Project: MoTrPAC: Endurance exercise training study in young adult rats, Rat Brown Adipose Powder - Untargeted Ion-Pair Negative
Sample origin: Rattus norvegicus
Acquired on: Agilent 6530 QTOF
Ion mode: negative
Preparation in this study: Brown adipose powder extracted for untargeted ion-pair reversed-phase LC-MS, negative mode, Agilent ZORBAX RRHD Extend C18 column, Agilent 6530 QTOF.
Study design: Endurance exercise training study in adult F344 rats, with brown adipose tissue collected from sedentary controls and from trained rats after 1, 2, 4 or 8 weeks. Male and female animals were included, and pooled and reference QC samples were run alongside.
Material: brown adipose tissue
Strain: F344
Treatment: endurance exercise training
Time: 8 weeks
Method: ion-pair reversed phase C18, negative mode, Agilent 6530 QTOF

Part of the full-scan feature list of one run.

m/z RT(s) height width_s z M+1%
559.028 435 3.4e3 6 2 45
800.025 435 3.2e3 9 - -
681.076 435 3.0e3 6 - -
804.044 435 3.0e3 9 - -
1027.128 435 2.7e3 6 - -
778.040 435 2.6e3 9 - -
826.107 435 2.6e3 9 - -
783.062 435 2.5e3 9 - -
966.103 435 2.5e3 5 - -
856.098 435 2.2e3 9 - -
902.092 435 2.2e3 9 - -
880.029 435 2.2e3 8 - -
829.081 435 2.2e3 10 - -
718.021 435 2.1e3 7 - -
798.027 435 2.1e3 8 - -
780.039 435 2.0e3 6 - -
1076.116 435 2.0e3 5 - -
1034.615 435 1.9e3 4 - -
647.013 436 2.4e3 8 - -
924.072 436 2.0e3 5 - -
277.181 437 2.2e3 82 - -
729.015 437 2.0e3 6 - -
574.956 437 1.9e3 5 - -
1108.121 437 1.9e3 5 - -
985.153 439 5.9e3 5 1 35
1007.134 439 4.6e3 6 1 33
219.979 440 8.5e3 16 - -
407.022 440 4.0e3 9 1 30
319.953 440 2.8e3 6 - -
346.944 440 2.1e3 5 - -
472.003 440 2.1e3 12 - -
385.038 440 2.1e3 4 - -
343.971 441 4.4e3 14 - -
383.985 441 3.9e3 14 - -
222.953 441 3.7e3 10 - -
225.927 441 2.3e3 5 - -
310.203 441 1.9e3 39 - -
301.981 442 4.4e3 13 - -
404.047 442 3.6e3 9 - -
465.988 442 3.5e3 12 - -
319.957 442 2.8e3 13 - -
519.933 442 2.5e3 14 - -
401.955 442 2.3e3 9 - -
428.946 442 2.2e3 12 - -
502.014 442 1.9e3 7 - -
258.992 443 3.0e3 33 - -
419.957 443 1.9e3 38 - -
401.981 443 1.9e3 7 - -
316.980 444 7.0e3 55 - -
516.957 444 6.0e3 13 - -
425.973 444 5.7e3 13 - -
358.951 444 4.4e3 13 - -
482.985 444 4.1e3 33 - -
507.977 444 3.9e3 35 - -
426.027 444 3.2e3 17 - -
282.958 444 2.9e3 37 - -
436.949 444 2.2e3 14 - -
574.958 444 2.1e3 14 - -
201.906 444 2.0e3 34 - -
448.994 444 2.0e3 7 - -
356.992 444 1.8e3 32 - -
587.003 445 6.4e3 14 - -
416.981 445 6.1e3 10 - -
522.970 445 5.1e3 14 - -
456.996 445 5.1e3 33 - -
392.967 445 4.5e3 35 - -
223.021 445 4.1e3 17 - -
347.013 445 4.0e3 8 - -
622.974 445 3.4e3 27 - -
464.990 445 2.7e3 15 - -
669.003 445 2.5e3 11 - -
510.945 445 2.2e3 10 - -
640.947 445 2.2e3 9 1 53
438.979 445 2.2e3 9 - -
658.942 445 2.0e3 18 - -
525.945 445 1.9e3 12 - -
634.922 445 1.9e3 10 - -
526.958 445 1.8e3 8 - -
440.967 446 5.1e3 33 1 29
556.970 446 4.6e3 32 - -
511.015 446 3.5e3 16 - -
334.979 446 3.4e3 26 - -
604.972 446 3.3e3 8 - -
558.957 446 2.7e3 27 - -
628.992 446 2.6e3 9 - -
179.963 446 2.5e3 13 - -
492.944 446 2.1e3 7 - -
601.934 446 2.0e3 34 - -
458.971 446 1.8e3 9 - -
583.961 446 1.8e3 12 - -
474.969 447 5.6e3 34 1 25
400.981 447 4.8e3 24 - -
434.952 447 4.5e3 28 - -
318.978 447 3.7e3 29 - -
540.971 447 3.6e3 9 - -
680.962 447 2.9e3 29 - -
534.921 447 2.6e3 9 - -
235.979 447 2.1e3 45 - -
517.957 447 2.1e3 10 - -
364.961 447 2.0e3 8 - -
664.965 447 1.9e3 12 - -
176.989 448 4.8e3 17 - -
518.954 448 3.1e3 16 - -
119.948 448 2.9e3 25 - -
600.953 448 2.5e3 10 - -
576.932 448 2.3e3 28 - -
481.987 448 2.2e3 32 - -
100.935 449 6.0e3 27 - -
401.967 449 1.9e3 10 - -
526.972 450 2.3e3 10 - -
113.023 451 7.0e3 6 - -
187.982 451 6.9e3 6 - -
425.001 451 6.3e3 7 - -
342.997 451 5.2e3 7 - -
189.009 451 5.1e3 6 - -
349.013 451 3.8e3 8 - -
548.992 451 3.8e3 4 - -
442.974 451 3.7e3 16 - -
384.987 451 3.2e3 6 - -
439.981 451 3.0e3 5 - -
271.012 451 2.6e3 4 - -
332.998 451 2.5e3 9 - -
343.031 451 2.4e3 21 - -
560.950 451 2.0e3 9 - -
288.984 451 1.9e3 6 - -
103.005 452 6.9e3 5 - -
355.006 452 6.0e3 5 - -
115.997 452 5.0e3 6 - -
466.990 452 4.9e3 7 - -
185.007 452 3.8e3 6 - -
524.972 452 3.7e3 16 - -
408.989 452 3.3e3 14 - -
360.970 452 2.7e3 5 - -
87.010 452 2.5e3 10 - -
157.013 452 2.3e3 4 - -
625.160 452 2.2e3 5 - -
459.028 452 2.1e3 5 - -
245.000 452 2.1e3 10 - -
476.957 452 2.0e3 9 - -
350.109 453 8.4e3 6 1 17
313.990 453 4.7e3 8 - -
78.960 453 2.8e3 10 - -
542.974 453 2.7e3 11 - -
600.960 453 2.4e3 11 - -
171.987 453 2.4e3 10 - -
435.087 453 2.3e3 6 - -
432.112 453 1.9e3 10 - -
169.013 453 1.9e3 11 - -
311.015 454 6.6e3 9 - -
115.921 454 5.3e3 32 - -
415.002 454 4.1e3 11 - -
393.018 454 3.8e3 7 - -
131.945 454 3.4e3 34 - -
497.004 454 2.9e3 15 - -
382.946 454 2.3e3 8 - -
236.948 454 2.2e3 10 - -
499.981 454 2.2e3 12 - -
254.965 454 1.8e3 11 - -
392.140 454 1.8e3 20 - -
490.988 455 4.2e3 17 - -
572.991 455 2.7e3 17 - -
417.979 455 2.1e3 9 - -
564.977 455 1.9e3 14 - -
116.972 456 1.9e3 11 - -
372.171 457 5.4e3 19 - -
518.951 457 2.6e3 9 - -
506.003 457 2.6e3 18 - -
199.023 457 2.3e3 5 - -
467.024 457 2.2e3 7 - -
296.185 458 6.3e3 17 - -
390.144 458 4.3e3 19 - -
292.990 458 3.3e3 4 - -
499.987 458 2.6e3 27 - -
382.989 458 2.4e3 14 - -
119.036 458 2.1e3 27 - -
364.963 458 2.0e3 19 - -
377.967 458 1.9e3 6 - -
374.993 459 7.8e3 54 - -
469.029 459 4.8e3 27 1 21
598.959 459 4.0e3 15 - -
261.030 459 2.0e3 12 - -
425.036 459 2.0e3 11 - -
525.947 459 1.9e3 18 - -
546.990 460 3.6e3 15 1 36
545.013 460 3.4e3 33 - -
188.018 460 3.2e3 9 - -
662.988 460 2.5e3 15 - -
519.935 460 2.3e3 22 - -
554.150 460 2.1e3 14 - -
480.986 461 8.1e3 13 - -
343.970 461 3.6e3 17 - -
215.923 461 3.2e3 32 - -
299.159 461 3.0e3 19 - -
604.975 461 3.0e3 14 - -
475.123 461 2.8e3 14 - -
306.050 461 2.6e3 7 - -
628.992 461 2.6e3 15 - -
669.006 461 2.5e3 12 - -
464.988 461 2.5e3 11 - -
388.029 461 2.1e3 15 - -
